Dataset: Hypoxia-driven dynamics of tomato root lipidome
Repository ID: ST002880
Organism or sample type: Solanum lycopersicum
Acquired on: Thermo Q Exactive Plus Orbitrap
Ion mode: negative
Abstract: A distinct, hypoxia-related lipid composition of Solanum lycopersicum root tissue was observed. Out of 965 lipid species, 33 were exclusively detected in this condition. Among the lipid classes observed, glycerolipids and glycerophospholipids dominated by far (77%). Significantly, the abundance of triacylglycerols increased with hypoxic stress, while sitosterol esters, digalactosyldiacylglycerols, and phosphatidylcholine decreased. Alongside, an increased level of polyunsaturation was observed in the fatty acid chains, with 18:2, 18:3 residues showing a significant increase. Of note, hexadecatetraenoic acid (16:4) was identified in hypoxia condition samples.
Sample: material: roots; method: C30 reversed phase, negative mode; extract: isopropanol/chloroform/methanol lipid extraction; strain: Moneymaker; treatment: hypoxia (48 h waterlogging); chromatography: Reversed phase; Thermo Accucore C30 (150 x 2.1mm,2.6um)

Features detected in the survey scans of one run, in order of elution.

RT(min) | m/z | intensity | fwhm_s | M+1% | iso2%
13.61 | 786.5738 | 1.2e5 | 16 | 54 | -
13.61 | 158.9676 | 9.6e4 | 18 | - | -
13.61 | 115.8786 | 9.3e4 | 19 | - | -
13.61 | 781.5479 | 9.1e4 | 11 | - | -
13.61 | 115.9149 | 8.5e4 | 21 | - | -
13.61 | 158.9089 | 8.4e4 | 19 | - | -
13.61 | 840.4718 | 7.4e4 | 6 | 53 | -
13.61 | 118.9315 | 7.3e4 | 24 | - | -
13.61 | 112.9909 | 5.5e4 | 29 | - | -
13.61 | 439.2518 | 5.1e4 | 8 | - | -
13.61 | 144.8653 | 5.0e4 | 21 | - | -
13.63 | 114.9885 | 1.3e5 | 37 | - | -
13.63 | 644.1810 | 9.5e4 | 23 | - | -
13.63 | 112.9977 | 8.2e4 | 19 | - | -
13.63 | 193.0864 | 5.0e4 | 39 | - | -
13.66 | 784.5140 | 4.2e5 | 13 | 38 | -
13.66 | 121.0282 | 2.5e5 | 48 | - | -
13.66 | 793.5148 | 2.3e5 | 15 | 51 | 19
13.66 | 764.5231 | 1.9e5 | 11 | 45 | -
13.66 | 162.8925 | 1.5e5 | 40 | - | -
13.66 | 101.9227 | 9.8e4 | 23 | - | -
13.66 | 407.1689 | 7.5e4 | 24 | 29 | -
13.66 | 343.8527 | 6.5e4 | 23 | - | -
13.66 | 158.8922 | 6.4e4 | 21 | - | -
13.66 | 598.1911 | 6.0e4 | 16 | - | -
13.69 | 226.9782 | 2.7e5 | 21 | - | -
13.69 | 138.0185 | 2.2e5 | 81 | - | -
13.69 | 160.8917 | 1.1e5 | 36 | - | -
13.69 | 159.8929 | 1.0e5 | 34 | - | -
13.69 | 180.9726 | 7.0e4 | 30 | - | -
13.69 | 999.6250 | 6.5e4 | 6 | - | -
13.69 | 176.9124 | 6.4e4 | 21 | - | -
13.69 | 257.9085 | 6.0e4 | 21 | - | -
13.69 | 653.5113 | 5.4e4 | 18 | 35 | -
13.69 | 204.8821 | 5.1e4 | 17 | - | -
13.71 | 189.9204 | 5.3e5 | 24 | - | -
13.71 | 142.9279 | 5.0e5 | 23 | - | -
13.71 | 114.9327 | 4.8e5 | 24 | - | -
13.71 | 200.8583 | 4.6e5 | 18 | - | -
13.71 | 101.9324 | 4.2e5 | 26 | - | -
13.71 | 216.8534 | 3.5e5 | 24 | - | -
13.71 | 145.9302 | 3.1e5 | 23 | - | -
13.71 | 259.9008 | 2.3e5 | 16 | - | -
13.71 | 131.9144 | 1.9e5 | 24 | - | -
13.71 | 213.9103 | 1.7e5 | 18 | - | -
13.71 | 303.8986 | 1.6e5 | 10 | - | -
13.71 | 160.9174 | 1.6e5 | 24 | - | -
13.71 | 118.9352 | 1.6e5 | 21 | - | -
13.71 | 134.9206 | 1.5e5 | 24 | - | -
13.71 | 101.9400 | 1.3e5 | 21 | - | -
13.71 | 201.8585 | 1.3e5 | 10 | - | -
13.71 | 336.8558 | 1.3e5 | 18 | - | -
13.71 | 102.9305 | 1.2e5 | 19 | - | -
13.71 | 136.8905 | 1.2e5 | 19 | - | -
13.71 | 256.9064 | 9.4e4 | 16 | - | -
13.71 | 160.9345 | 8.9e4 | 19 | - | -
13.71 | 128.9273 | 8.7e4 | 21 | - | -
13.71 | 160.9901 | 8.1e4 | 21 | - | -
13.71 | 228.9056 | 7.9e4 | 16 | - | -
13.71 | 770.5346 | 7.4e4 | 19 | - | -
13.71 | 333.8562 | 7.4e4 | 21 | - | -
13.71 | 210.9160 | 7.4e4 | 11 | - | -
13.71 | 206.8828 | 7.1e4 | 16 | - | -
13.71 | 629.1270 | 6.7e4 | 8 | - | -
13.71 | 583.1369 | 6.6e4 | 11 | 43 | -
13.71 | 198.8638 | 6.2e4 | 18 | - | -
13.71 | 330.8573 | 6.2e4 | 13 | - | -
13.71 | 274.8960 | 5.9e4 | 16 | - | -
13.71 | 190.9205 | 5.6e4 | 23 | - | -
13.71 | 721.5036 | 5.6e4 | 15 | - | -
13.71 | 157.9000 | 5.4e4 | 24 | - | -
13.74 | 786.5284 | 1.6e5 | 13 | 38 | -
13.74 | 199.8505 | 1.6e5 | 18 | - | -
13.74 | 341.8574 | 1.4e5 | 24 | - | -
13.74 | 437.2058 | 1.1e5 | 23 | - | -
13.74 | 158.9682 | 9.7e4 | 21 | - | -
13.74 | 115.9155 | 8.9e4 | 18 | - | -
13.74 | 334.8549 | 8.8e4 | 16 | - | -
13.74 | 161.8930 | 8.5e4 | 21 | - | -
13.74 | 146.9380 | 7.0e4 | 23 | - | -
13.74 | 261.9142 | 6.7e4 | 29 | - | -
13.74 | 186.8873 | 6.2e4 | 40 | - | -
13.74 | 335.8563 | 5.9e4 | 15 | - | -
13.74 | 115.9406 | 5.7e4 | 19 | - | -
13.74 | 183.8971 | 5.6e4 | 19 | - | -
13.74 | 119.9230 | 5.3e4 | 15 | - | -
13.74 | 299.9192 | 5.2e4 | 16 | - | -
13.74 | 433.3689 | 5.0e4 | 29 | - | -
13.77 | 342.8552 | 1.9e5 | 24 | - | -
13.77 | 643.1791 | 1.8e5 | 23 | - | -
13.77 | 597.1890 | 1.7e5 | 27 | - | -
13.77 | 112.9464 | 1.1e5 | 15 | - | -
13.77 | 156.8939 | 9.5e4 | 31 | - | -
13.77 | 332.8269 | 7.3e4 | 11 | - | -
13.77 | 144.9587 | 5.8e4 | 23 | - | -
13.79 | 113.0230 | 2.3e5 | 14 | - | -
13.79 | 475.3795 | 1.5e5 | 15 | 29 | -
13.79 | 206.9723 | 9.0e4 | 29 | - | -
13.79 | 112.9895 | 8.9e4 | 40 | - | -
13.79 | 774.5733 | 6.5e4 | 18 | 59 | -
13.82 | 146.9225 | 3.1e5 | 83 | - | -
13.82 | 764.5461 | 2.0e5 | 12 | 51 | -
13.82 | 551.1992 | 1.3e5 | 21 | - | -
13.82 | 248.9604 | 7.1e4 | 9 | - | -
13.87 | 127.0388 | 8.1e4 | 10 | - | -
13.87 | 952.4917 | 7.4e4 | 17 | - | -
13.87 | 742.5351 | 6.6e4 | 7 | - | -
13.89 | 836.5808 | 6.2e4 | 9 | 52 | -
13.92 | 216.8534 | 2.8e5 | 3 | - | -
13.94 | 103.0386 | 1.3e5 | 5 | - | -
13.94 | 802.6395 | 1.2e5 | 15 | - | -
13.94 | 951.4906 | 1.2e5 | 17 | - | -
13.94 | 870.5492 | 5.3e4 | 15 | - | -
13.95 | 756.5189 | 1.6e5 | 14 | 53 | -
13.95 | 733.5038 | 7.5e4 | 22 | - | -
13.96 | 806.5725 | 9.1e4 | 12 | - | -
13.96 | 803.2957 | 4.9e4 | 9 | 47 | -
13.99 | 742.5479 | 5.7e4 | 6 | - | -
14.01 | 950.4909 | 5.5e4 | 17 | - | -
14.03 | 101.9323 | 1.1e5 | 10 | - | -
14.05 | 742.5337 | 6.4e4 | 11 | - | -
14.08 | 116.9198 | 3.0e5 | 11 | - | -
14.08 | 891.5456 | 1.9e5 | 7 | 47 | 12
14.08 | 770.5354 | 8.2e4 | 10 | 47 | -
14.08 | 767.5314 | 6.7e4 | 9 | - | -
14.08 | 937.5346 | 4.9e4 | 6 | - | -
14.10 | 106.8476 | 8.8e4 | 10 | - | -
14.13 | 797.5422 | 8.7e4 | 10 | 61 | -
14.16 | 121.0282 | 2.2e5 | 32 | - | -
14.16 | 112.9802 | 1.1e5 | 15 | - | -
14.16 | 112.9447 | 1.0e5 | 13 | - | -
14.16 | 592.5289 | 8.7e4 | 17 | - | -
14.16 | 718.4756 | 7.4e4 | 24 | - | -
14.16 | 743.4876 | 7.0e4 | 14 | 29 | -
14.18 | 790.5610 | 4.2e5 | 13 | 53 | 13
14.18 | 398.3722 | 7.7e4 | 12 | - | -
14.18 | 687.5218 | 6.0e4 | 15 | - | -
14.18 | 768.5399 | 5.1e4 | 15 | - | -
14.20 | 112.9807 | 1.3e5 | 18 | - | -
14.22 | 565.5100 | 1.8e5 | 13 | 30 | 26
14.22 | 977.5060 | 5.5e4 | 13 | 58 | -
14.23 | 397.3688 | 2.6e5 | 13 | - | -
14.23 | 529.5313 | 2.2e5 | 12 | 41 | 9
14.25 | 642.5203 | 2.0e5 | 15 | - | -
14.27 | 812.5455 | 2.2e5 | 15 | 45 | 15
14.27 | 112.9460 | 1.4e5 | 12 | - | -
14.27 | 600.5213 | 1.3e5 | 10 | 35 | -
14.27 | 688.5130 | 8.1e4 | 9 | - | -
14.30 | 987.6265 | 3.1e5 | 12 | 60 | 18
14.30 | 717.4720 | 1.7e5 | 22 | - | -
14.30 | 695.4662 | 1.1e5 | 24 | - | -
14.30 | 668.5090 | 5.4e4 | 13 | - | -
14.30 | 115.9148 | 4.9e4 | 8 | - | -
14.33 | 786.5738 | 1.7e5 | 9 | 45 | 15
14.33 | 173.9254 | 9.8e4 | 15 | - | -
14.33 | 261.9142 | 5.3e4 | 13 | - | -
14.35 | 142.9279 | 2.6e5 | 24 | - | -
14.35 | 118.9229 | 2.6e5 | 11 | - | -
14.35 | 697.4823 | 1.8e5 | 15 | 49 | -
14.35 | 226.9782 | 1.6e5 | 8 | - | -
14.35 | 580.4950 | 1.6e5 | 12 | 37 | -
14.35 | 112.9876 | 1.4e5 | 9 | - | -
14.35 | 342.8552 | 1.4e5 | 13 | - | -
14.35 | 861.5505 | 1.1e5 | 17 | 64 | 24
14.35 | 341.8575 | 1.1e5 | 11 | - | -
14.35 | 597.1891 | 9.9e4 | 11 | 39 | -
14.35 | 160.9783 | 9.7e4 | 27 | - | -
14.35 | 160.9174 | 9.1e4 | 11 | - | -
14.35 | 200.8583 | 8.9e4 | 8 | - | -
14.35 | 437.2059 | 7.9e4 | 12 | 35 | -
14.35 | 102.9306 | 7.9e4 | 9 | - | -
14.35 | 160.8917 | 7.9e4 | 17 | - | -
14.35 | 551.1990 | 7.3e4 | 12 | 31 | -
14.35 | 648.4830 | 7.1e4 | 8 | - | -
14.35 | 101.9401 | 6.7e4 | 12 | - | -
14.35 | 156.8939 | 6.7e4 | 26 | - | -
14.35 | 158.9676 | 6.3e4 | 30 | - | -
14.35 | 115.9236 | 6.0e4 | 20 | - | -
14.35 | 158.9814 | 5.7e4 | 14 | - | -
14.35 | 115.9596 | 5.5e4 | 12 | - | -
14.35 | 159.0399 | 5.4e4 | 15 | - | -
14.35 | 407.1689 | 5.3e4 | 8 | - | -
14.35 | 213.9103 | 5.0e4 | 12 | - | -
14.35 | 115.9231 | 5.0e4 | 21 | - | -
14.35 | 164.8946 | 4.9e4 | 16 | - | -
14.38 | 212.9104 | 5.3e5 | 11 | - | -
14.38 | 113.0231 | 2.4e5 | 9 | - | -
14.38 | 131.0338 | 2.2e5 | 523 | - | -
14.38 | 145.9302 | 2.2e5 | 12 | - | -
14.38 | 112.9803 | 2.0e5 | 9 | - | -
14.38 | 258.9010 | 1.7e5 | 8 | - | -
14.38 | 807.5305 | 1.1e5 | 12 | 35 | -
14.38 | 723.5095 | 1.0e5 | 18 | - | -
14.38 | 796.5989 | 9.2e4 | 13 | - | -
14.38 | 643.1787 | 8.7e4 | 8 | 57 | -
14.38 | 128.9273 | 8.6e4 | 8 | - | -
14.38 | 162.8925 | 8.3e4 | 27 | - | -
14.38 | 206.9723 | 7.4e4 | 15 | - | -
14.38 | 159.8929 | 6.5e4 | 14 | - | -
14.38 | 158.9899 | 5.8e4 | 8 | - | -
